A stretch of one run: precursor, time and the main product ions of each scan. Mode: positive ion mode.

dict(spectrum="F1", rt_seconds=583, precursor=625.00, mz_values=np.array([267.121,327.142,383.205,384.210,427.210,498.309,515.262,520.321,520.823,542.335,542.836,564.348]), intensity_values=np.array([44,125,999,173,72,70,55,141,73,121,64,55]))

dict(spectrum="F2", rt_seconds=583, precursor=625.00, mz_values=np.array([267.121,327.142,383.204,384.208,520.321,542.334,542.836,564.348]), intensity_values=np.array([40,101,999,213,63,77,43,48]))

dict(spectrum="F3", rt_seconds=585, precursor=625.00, mz_values=np.array([228.233,327.141,383.204,384.207]), intensity_values=np.array([156,49,999,169]))

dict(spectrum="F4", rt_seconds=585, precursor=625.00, mz_values=np.array([228.233,229.236,327.142,383.204,384.207,608.374]), intensity_values=np.array([251,45,45,999,175,42]))

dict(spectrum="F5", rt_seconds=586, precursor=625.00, mz_values=np.array([88.076,102.091,133.086,228.233,229.236,327.141,383.204,384.207,515.261,539.282,586.360,608.373,608.875]), intensity_values=np.array([57,54,44,773,132,77,999,199,65,56,48,100,59]))

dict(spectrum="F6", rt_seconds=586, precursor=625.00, mz_values=np.array([88.076,102.091,133.086,228.232,229.236,327.141,383.204,384.207,438.394,515.262,539.282,586.359,601.298,608.372,608.875,623.303]), intensity_values=np.array([73,65,61,999,159,56,756,136,47,106,82,42,42,100,64,55]))

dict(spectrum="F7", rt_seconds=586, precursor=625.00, mz_values=np.array([57.070,84.960,88.076,89.060,98.962,100.076,102.092,133.087,201.046,228.233,229.236,279.095,371.165,383.205,384.209,427.210,515.264,539.285,601.302,608.375,608.878,623.306]), intensity_values=np.array([66,102,147,83,52,45,86,86,46,999,151,59,48,408,73,55,119,76,58,77,45,59]))

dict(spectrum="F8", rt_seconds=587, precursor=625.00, mz_values=np.array([84.960,88.077,89.060,98.962,100.076,102.092,133.087,177.112,201.047,228.233,229.236,279.095,319.224,371.163,383.204,384.208,399.179,412.244,427.211,434.257,513.247,515.263,516.266,539.283,601.300,608.374,608.875,623.304]), intensity_values=np.array([72,69,50,45,49,64,141,65,115,999,153,114,59,99,344,64,131,72,121,72,48,282,70,154,141,80,45,134]))

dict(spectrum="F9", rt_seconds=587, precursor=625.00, mz_values=np.array([84.960,89.060,98.962,133.086,177.113,201.047,228.233,229.236,279.094,319.224,321.240,371.163,383.204,399.179,412.244,415.212,427.210,434.256,434.758,482.437,513.247,515.263,516.267,539.283,601.300,608.374,623.304]), intensity_values=np.array([162,119,88,242,116,222,999,136,224,124,88,227,344,305,131,86,271,228,106,116,121,628,171,255,288,89,287]))

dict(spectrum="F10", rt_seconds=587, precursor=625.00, mz_values=np.array([84.960,98.962,100.076,133.086,177.114,201.047,228.233,279.094,319.224,353.210,371.164,383.204,399.179,412.242,415.212,427.210,434.256,434.758,456.271,456.772,482.437,501.299,513.248,515.263,516.267,539.283,601.300,623.304]), intensity_values=np.array([208,135,116,234,115,337,521,337,183,141,277,312,458,160,140,300,352,178,239,117,226,125,178,999,259,356,335,370]))

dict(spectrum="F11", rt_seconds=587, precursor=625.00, mz_values=np.array([84.960,98.961,100.076,133.087,201.047,228.233,279.094,319.219,321.241,353.210,371.163,383.204,399.179,415.208,427.210,434.256,434.759,456.268,456.770,475.303,478.282,482.436,513.247,515.262,516.266,539.283,601.298,623.303]), intensity_values=np.array([167,106,90,170,240,190,250,100,90,141,240,195,424,88,218,313,149,279,143,88,91,161,183,999,250,274,195,337]))

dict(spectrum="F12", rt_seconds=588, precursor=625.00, mz_values=np.array([84.960,98.962,100.076,133.086,201.047,279.093,319.223,321.239,330.316,353.209,371.163,383.204,399.179,415.209,427.209,434.254,434.757,456.268,456.770,478.282,482.436,513.246,515.262,515.972,516.267,539.283,601.300,623.304]), intensity_values=np.array([144,97,90,139,210,225,143,80,91,190,215,139,376,78,168,223,133,308,155,163,126,155,999,77,252,247,187,321]))

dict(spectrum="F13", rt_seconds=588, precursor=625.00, mz_values=np.array([84.960,98.961,100.076,133.087,201.047,279.093,319.223,321.240,330.315,353.209,370.347,371.163,383.204,399.179,427.210,434.256,456.268,456.773,475.305,478.282,478.784,513.246,515.262,516.266,539.283,568.457,601.300,623.303]), intensity_values=np.array([183,113,104,138,258,263,145,99,91,182,94,242,145,382,157,191,359,199,93,241,139,137,999,245,239,177,200,310]))

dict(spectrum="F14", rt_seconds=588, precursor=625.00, mz_values=np.array([84.960,98.962,100.076,201.047,279.094,319.223,321.239,330.316,353.209,371.164,383.204,399.179,427.209,434.255,456.269,456.770,478.282,478.784,500.296,513.246,515.261,516.265,539.282,568.457,569.460,590.440,601.300,623.305]), intensity_values=np.array([189,126,124,285,316,181,114,120,195,280,147,385,166,134,380,158,339,163,158,117,999,277,232,527,176,113,211,335]))

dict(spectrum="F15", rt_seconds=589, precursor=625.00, mz_values=np.array([84.960,98.962,100.076,201.047,279.094,319.223,321.241,353.210,371.163,383.204,399.180,411.094,427.210,456.270,456.771,478.282,478.784,500.294,500.797,515.261,516.265,539.284,554.442,568.457,569.461,590.439,601.298,623.304]), intensity_values=np.array([202,139,127,290,300,196,119,143,296,140,410,158,170,273,122,388,177,247,138,998,225,192,168,999,329,249,244,348]))

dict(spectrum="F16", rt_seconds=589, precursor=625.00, mz_values=np.array([84.960,98.962,100.076,201.047,279.095,319.223,330.315,371.163,399.179,411.094,427.209,456.268,478.282,478.784,500.295,500.797,515.262,516.266,522.308,539.284,554.442,568.457,569.461,582.474,590.438,591.443,601.300,623.304]), intensity_values=np.array([153,110,97,223,236,132,93,237,230,272,152,136,257,123,232,107,755,216,108,151,140,999,326,102,248,85,169,253]))

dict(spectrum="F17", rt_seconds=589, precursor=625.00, mz_values=np.array([84.960,98.962,100.076,201.047,279.094,319.221,321.241,371.163,399.179,411.093,412.094,413.094,427.210,478.281,478.784,500.295,500.797,515.262,516.265,522.308,539.282,554.441,568.457,569.460,582.474,590.438,601.298,623.303]), intensity_values=np.array([185,125,108,231,260,148,113,241,190,446,147,101,180,188,109,237,118,970,281,161,109,164,999,365,109,262,151,281]))

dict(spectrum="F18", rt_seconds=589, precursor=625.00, mz_values=np.array([84.960,98.962,100.076,201.047,207.032,279.094,281.052,319.222,321.239,330.317,371.162,399.178,411.094,412.095,413.092,427.209,478.282,500.296,515.262,516.266,522.307,539.284,554.443,568.457,569.461,590.440,601.299,623.306]), intensity_values=np.array([145,106,93,210,97,230,100,133,87,86,221,113,576,186,107,149,90,163,999,264,140,90,154,603,198,160,118,208]))

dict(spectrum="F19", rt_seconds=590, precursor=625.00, mz_values=np.array([84.960,98.962,100.076,172.170,201.047,207.032,279.094,281.051,319.224,321.239,371.162,399.179,411.094,412.095,413.092,427.209,498.430,500.295,515.261,516.266,522.308,544.321,554.441,568.457,569.458,590.439,601.299,623.304]), intensity_values=np.array([149,102,82,116,216,100,216,135,114,83,180,70,650,215,136,135,90,111,999,265,108,72,123,359,96,81,103,152]))

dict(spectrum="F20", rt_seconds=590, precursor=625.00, mz_values=np.array([84.960,98.962,100.076,172.170,201.047,207.033,254.249,279.094,281.052,301.076,319.222,321.239,371.164,382.247,411.094,412.094,413.092,427.209,497.275,498.432,515.261,516.265,522.308,544.322,554.443,568.457,601.299,623.304]), intensity_values=np.array([125,95,69,258,206,119,97,200,156,70,128,73,193,67,778,260,174,142,94,91,999,270,93,82,94,181,81,121]))

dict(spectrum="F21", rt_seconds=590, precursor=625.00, mz_values=np.array([84.960,98.962,100.076,172.170,201.047,207.033,254.249,279.094,281.052,301.075,319.222,321.240,371.164,382.249,411.094,412.095,413.093,427.210,497.275,498.430,515.262,516.265,522.311,544.323,566.338,568.459,601.300,623.305]), intensity_values=np.array([148,117,93,564,208,141,190,215,165,71,127,87,196,85,835,274,185,130,134,72,999,252,72,67,76,101,81,113]))

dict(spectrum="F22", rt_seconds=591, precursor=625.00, mz_values=np.array([84.960,98.962,100.076,172.170,173.173,201.047,207.034,254.248,279.094,281.052,301.077,311.294,319.223,321.239,370.347,371.164,382.247,411.095,412.093,413.093,427.210,469.351,475.303,497.272,515.262,516.266,601.301,623.305]), intensity_values=np.array([166,140,105,945,95,276,153,310,275,177,87,74,174,97,73,213,94,999,280,200,127,114,71,170,973,270,95,102]))

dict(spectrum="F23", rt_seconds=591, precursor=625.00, mz_values=np.array([84.960,88.076,98.962,100.076,172.170,173.173,201.047,207.033,254.248,255.252,278.248,279.095,281.052,290.248,301.076,319.224,321.239,371.163,382.247,411.094,412.095,413.093,427.210,469.352,497.271,515.262,516.265,623.305]), intensity_values=np.array([125,69,106,81,999,103,209,95,366,65,62,218,120,69,67,169,83,190,63,683,239,161,94,144,125,637,173,84]))

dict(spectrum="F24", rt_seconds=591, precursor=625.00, mz_values=np.array([84.960,98.963,100.077,172.170,173.173,201.047,207.033,254.248,279.094,281.052,301.076,319.223,321.239,358.349,371.163,386.377,411.093,412.094,413.092,427.209,453.291,469.352,475.306,497.275,515.261,516.264,601.299,623.302]), intensity_values=np.array([131,110,86,999,109,179,84,347,200,98,65,161,79,64,171,64,533,192,122,76,67,154,70,133,513,129,61,71]))

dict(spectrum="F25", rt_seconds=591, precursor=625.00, mz_values=np.array([84.960,98.962,100.076,172.170,173.174,201.047,207.033,254.248,279.094,281.053,304.300,319.223,321.240,371.163,372.364,386.378,411.094,412.095,413.093,427.210,453.290,469.353,475.307,497.272,515.262,516.266,610.363,623.306]), intensity_values=np.array([149,102,97,999,109,203,80,339,230,99,74,182,89,208,78,77,531,173,106,89,88,189,88,138,496,122,71,89]))

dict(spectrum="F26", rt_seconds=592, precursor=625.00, mz_values=np.array([84.960,98.962,100.076,121.066,172.170,173.173,201.046,254.249,279.094,281.052,290.249,301.076,319.223,371.164,372.362,386.379,411.094,412.095,413.090,415.306,427.211,453.290,469.352,475.305,497.273,515.261,516.265,623.305]), intensity_values=np.array([203,170,137,93,999,94,301,350,315,109,97,112,238,270,101,107,540,166,93,97,107,117,195,132,167,663,166,140]))

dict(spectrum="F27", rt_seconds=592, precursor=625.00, mz_values=np.array([84.960,98.962,100.076,121.065,172.170,201.047,254.249,278.247,279.094,290.248,319.224,321.239,355.247,365.146,371.164,372.361,411.094,412.094,415.308,427.210,453.291,469.353,475.305,497.276,515.261,516.266,582.474,623.305]), intensity_values=np.array([337,252,195,152,943,490,331,160,477,159,330,145,147,138,445,139,564,204,188,162,171,194,219,251,999,243,226,201]))

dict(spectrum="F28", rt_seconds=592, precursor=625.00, mz_values=np.array([84.960,98.962,100.075,121.065,172.169,201.046,254.249,279.094,283.222,290.249,301.077,319.223,355.246,365.147,371.163,372.363,411.095,427.211,453.292,475.305,497.270,497.320,515.262,516.265,516.442,582.473,601.300,623.304]), intensity_values=np.array([311,280,175,139,469,518,208,529,153,161,156,397,252,155,543,151,385,200,252,257,172,163,999,238,155,294,142,196]))

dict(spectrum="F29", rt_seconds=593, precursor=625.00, mz_values=np.array([84.960,98.962,100.076,172.170,201.047,278.250,279.093,290.248,301.076,319.223,355.246,371.164,411.094,415.307,429.283,453.292,475.304,497.274,497.319,498.431,500.446,515.261,516.265,516.441,517.445,519.330,582.473,623.305]), intensity_values=np.array([432,342,249,265,627,205,577,188,201,451,358,635,239,219,221,284,385,275,193,389,205,999,245,637,214,189,372,206]))

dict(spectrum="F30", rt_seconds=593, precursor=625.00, mz_values=np.array([84.960,98.962,100.076,201.047,278.248,279.093,290.249,301.076,319.223,355.246,358.347,365.146,371.163,415.306,429.283,453.292,475.305,497.273,497.317,498.431,499.435,500.444,515.262,516.265,516.441,517.444,582.474,623.305]), intensity_values=np.array([312,274,203,496,137,535,152,184,378,293,136,152,486,137,220,232,278,150,188,638,195,288,630,153,999,325,280,140]))

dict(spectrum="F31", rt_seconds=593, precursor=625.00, mz_values=np.array([84.960,98.962,100.075,201.047,278.247,279.094,290.249,301.076,319.223,321.235,355.247,365.144,371.163,409.265,429.286,438.394,453.292,475.306,497.274,497.319,498.431,499.435,500.445,515.261,516.441,517.445,519.333,582.475]), intensity_values=np.array([210,200,133,350,102,347,122,121,301,102,163,112,360,105,176,191,197,251,128,173,621,207,284,296,999,342,139,109]))

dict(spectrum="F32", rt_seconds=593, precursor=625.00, mz_values=np.array([84.960,98.962,100.077,117.092,201.046,279.095,290.249,301.075,319.223,327.252,355.246,365.147,371.163,409.267,429.283,438.394,453.291,475.304,476.329,497.272,497.320,498.430,499.434,500.446,515.263,516.441,517.444,519.331]), intensity_values=np.array([195,165,122,89,275,304,88,91,262,94,109,99,319,96,148,262,164,182,113,103,178,573,182,282,193,999,323,132]))

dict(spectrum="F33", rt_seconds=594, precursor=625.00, mz_values=np.array([84.960,98.962,100.076,201.047,278.249,279.094,290.249,319.223,327.251,365.145,371.163,409.265,429.285,431.282,438.395,453.293,475.305,476.334,497.273,497.317,498.430,499.434,500.445,515.262,516.441,517.446,519.331,541.346]), intensity_values=np.array([197,189,133,288,115,338,126,278,146,126,387,116,152,115,397,204,220,174,155,207,585,187,277,143,999,331,169,120]))

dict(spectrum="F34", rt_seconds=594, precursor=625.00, mz_values=np.array([84.960,98.962,100.076,117.092,201.047,279.093,290.248,319.223,327.250,371.163,409.267,431.281,438.394,439.398,453.292,475.306,475.808,476.332,497.275,497.319,497.823,498.431,499.432,500.445,516.441,517.446,519.331,541.345]), intensity_values=np.array([292,274,184,163,442,456,152,434,253,515,195,159,539,151,306,383,164,241,250,338,145,557,154,247,999,344,293,203]))

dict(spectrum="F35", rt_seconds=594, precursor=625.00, mz_values=np.array([84.960,98.962,100.076,117.091,133.086,201.047,279.094,290.250,301.076,319.224,327.251,365.147,371.163,399.273,409.267,438.394,453.291,475.305,476.332,497.275,497.319,498.431,516.442,517.445,519.331,519.832,541.345,563.361]), intensity_values=np.array([543,471,348,301,282,818,917,296,293,781,734,288,822,320,484,637,401,544,345,314,598,609,999,302,566,280,351,300]))

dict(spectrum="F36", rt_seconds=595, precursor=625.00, mz_values=np.array([84.960,98.962,100.075,117.091,175.133,201.046,279.094,290.248,301.076,319.223,327.251,371.162,399.273,409.266,431.280,438.395,453.292,475.304,475.808,497.317,497.820,498.430,503.357,516.441,519.331,519.832,541.345,563.360]), intensity_values=np.array([486,436,325,365,318,718,779,245,237,776,999,770,566,445,287,409,423,559,244,611,269,319,245,455,488,265,416,281]))

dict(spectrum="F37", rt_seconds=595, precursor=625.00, mz_values=np.array([84.960,98.962,100.076,117.092,175.134,201.047,278.248,279.094,290.249,301.076,311.294,319.224,324.327,327.251,371.164,399.273,409.267,431.280,453.292,473.310,475.307,497.317,497.821,503.357,519.331,541.345,563.359,603.409]), intensity_values=np.array([308,312,228,246,234,501,180,503,172,165,329,541,278,999,469,477,355,180,302,170,377,409,171,173,377,272,238,185]))

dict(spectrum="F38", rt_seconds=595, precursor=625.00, mz_values=np.array([84.960,98.962,100.076,117.091,175.134,201.047,279.094,311.295,319.223,324.328,327.251,328.255,371.164,399.272,409.267,431.279,444.407,453.291,473.307,475.304,497.318,497.820,519.331,519.834,541.344,541.847,551.284,563.361]), intensity_values=np.array([245,231,150,202,158,391,394,422,466,469,999,165,347,470,298,144,154,192,138,305,306,160,325,139,225,137,166,220]))

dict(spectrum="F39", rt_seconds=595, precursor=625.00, mz_values=np.array([84.960,98.962,100.076,117.091,175.135,201.047,279.094,290.248,311.295,319.223,324.326,327.251,328.256,371.162,399.271,409.266,444.404,453.292,475.305,497.319,519.331,519.834,541.343,551.285,563.363,582.472,589.314,603.407]), intensity_values=np.array([236,205,147,189,174,329,339,130,512,453,580,999,181,281,405,284,223,176,218,289,291,138,207,141,222,266,130,153]))

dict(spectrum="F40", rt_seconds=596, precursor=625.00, mz_values=np.array([84.960,98.962,117.091,175.134,201.047,279.094,311.295,319.223,324.326,325.330,327.251,328.256,371.162,399.272,409.267,431.278,444.405,475.306,497.319,519.331,519.832,541.345,541.849,563.359,582.473,583.478,585.370,603.406]), intensity_values=np.array([223,182,195,170,302,324,498,404,726,177,999,151,263,332,307,136,181,197,237,255,135,199,138,209,477,157,139,154]))

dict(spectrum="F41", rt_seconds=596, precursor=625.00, mz_values=np.array([84.960,98.961,100.076,117.091,133.089,175.133,201.047,279.094,311.294,319.224,324.326,325.330,327.251,371.163,399.272,409.267,409.768,444.404,475.306,497.319,519.333,533.251,541.344,563.362,582.473,583.475,585.368,603.409]), intensity_values=np.array([215,230,167,216,159,184,350,356,474,516,906,191,999,247,259,385,161,174,204,256,293,168,260,292,798,253,158,195]))

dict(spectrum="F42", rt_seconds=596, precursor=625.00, mz_values=np.array([84.960,98.962,105.070,117.091,175.133,201.047,279.094,311.294,319.224,324.326,325.330,327.251,371.164,409.267,409.768,431.281,443.299,475.305,497.317,519.331,533.252,541.344,541.847,563.360,582.473,583.476,585.370,603.408]), intensity_values=np.array([294,245,207,296,213,436,456,423,685,984,195,906,337,533,188,198,212,210,295,323,220,301,191,356,999,334,205,237]))

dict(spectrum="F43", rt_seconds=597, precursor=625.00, mz_values=np.array([84.960,98.962,105.071,117.091,175.133,201.047,279.094,311.296,319.224,324.327,327.251,371.164,409.267,409.768,443.298,475.307,497.318,504.268,519.331,526.282,541.344,551.285,563.360,582.473,583.477,585.369,603.410,607.386]), intensity_values=np.array([356,302,327,389,281,518,564,364,999,938,899,430,662,264,364,242,340,240,379,227,363,251,416,965,326,256,307,250]))

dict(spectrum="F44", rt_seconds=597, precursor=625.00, mz_values=np.array([84.960,98.962,105.070,117.091,175.133,201.047,279.093,311.294,319.224,324.326,327.250,371.163,371.276,409.266,409.767,443.299,497.318,504.268,519.330,526.283,541.344,548.293,563.360,570.308,582.472,585.371,603.408,607.384]), intensity_values=np.array([416,392,374,388,314,599,572,262,999,667,661,459,372,791,288,677,338,339,368,417,348,341,445,283,674,332,405,293]))

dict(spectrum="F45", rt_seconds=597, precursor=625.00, mz_values=np.array([84.960,98.962,105.070,117.091,175.134,201.047,279.094,311.294,319.224,324.326,327.251,371.163,371.276,409.266,409.768,443.297,497.319,504.268,519.331,526.281,541.343,548.295,548.797,563.361,570.308,582.472,600.483,603.409]), intensity_values=np.array([377,391,467,349,319,500,529,291,999,438,521,464,586,715,298,866,345,341,318,469,359,428,300,396,336,338,373,397]))

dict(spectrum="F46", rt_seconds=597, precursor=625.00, mz_values=np.array([84.960,98.962,105.070,117.092,133.087,175.133,201.047,279.094,311.295,319.224,324.327,327.251,371.162,371.276,409.266,443.298,504.268,526.282,541.343,548.296,548.795,563.364,570.309,570.809,592.323,592.825,600.483,603.407]), intensity_values=np.array([374,321,561,374,301,314,595,525,362,907,349,425,428,999,710,956,308,540,301,552,306,450,518,349,389,300,556,390]))

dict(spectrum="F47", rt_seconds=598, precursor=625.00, mz_values=np.array([84.960,98.962,105.071,117.091,133.087,201.047,279.094,311.294,319.224,324.327,327.251,371.163,371.277,372.280,409.267,409.769,443.298,526.282,548.296,548.798,563.362,570.308,570.810,592.322,592.821,600.483,603.408,614.335]), intensity_values=np.array([226,212,335,198,181,332,404,192,477,211,191,312,999,184,428,179,530,252,323,219,216,357,233,297,183,404,270,248]))

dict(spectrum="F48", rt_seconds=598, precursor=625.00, mz_values=np.array([59.050,69.994,84.960,89.060,98.962,100.077,105.070,117.091,133.087,175.134,201.047,279.095,319.225,324.327,371.163,371.278,372.282,409.267,409.770,443.299,526.285,548.298,570.309,570.813,592.325,600.486,603.411,614.336]), intensity_values=np.array([147,145,371,142,280,186,299,215,152,135,196,216,292,232,235,999,185,307,134,245,138,201,222,139,228,220,139,179]))

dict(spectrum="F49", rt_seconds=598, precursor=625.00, mz_values=np.array([84.960,98.961,105.070,117.090,133.086,201.047,279.094,319.223,324.326,339.159,371.163,371.277,372.280,409.267,443.299,487.324,526.282,527.264,548.294,563.363,570.308,570.810,592.320,592.824,600.483,603.408,614.334,614.835]), intensity_values=np.array([108,104,164,92,105,173,210,184,382,150,269,999,183,214,140,157,87,122,117,91,141,100,153,119,145,142,172,96]))

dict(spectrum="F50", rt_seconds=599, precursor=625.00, mz_values=np.array([84.960,98.962,105.070,117.091,133.087,175.133,201.047,279.095,319.223,324.326,325.330,339.158,358.348,365.146,371.163,371.277,372.280,409.267,415.303,487.324,507.384,527.262,529.364,548.295,570.308,592.322,603.408,614.334]), intensity_values=np.array([89,99,171,85,108,91,151,168,149,628,129,202,87,88,308,999,196,194,82,220,103,153,121,82,99,135,99,132]))

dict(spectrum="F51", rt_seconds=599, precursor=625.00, mz_values=np.array([84.960,98.962,105.070,117.091,133.085,201.047,279.094,319.223,324.326,325.330,333.141,339.158,358.347,365.146,371.163,371.277,372.280,409.266,415.304,487.325,504.268,507.383,526.283,527.264,529.364,592.323,603.410,614.336]), intensity_values=np.array([98,102,177,89,97,174,174,125,889,190,97,267,90,119,389,999,194,176,101,260,90,138,89,197,192,99,109,115]))

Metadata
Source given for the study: cover crops
Preparation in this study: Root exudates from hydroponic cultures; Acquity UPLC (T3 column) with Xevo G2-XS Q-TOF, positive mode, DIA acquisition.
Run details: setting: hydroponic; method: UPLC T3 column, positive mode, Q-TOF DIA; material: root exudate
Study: CoverCrop RootExudates LCMS/MS DIA
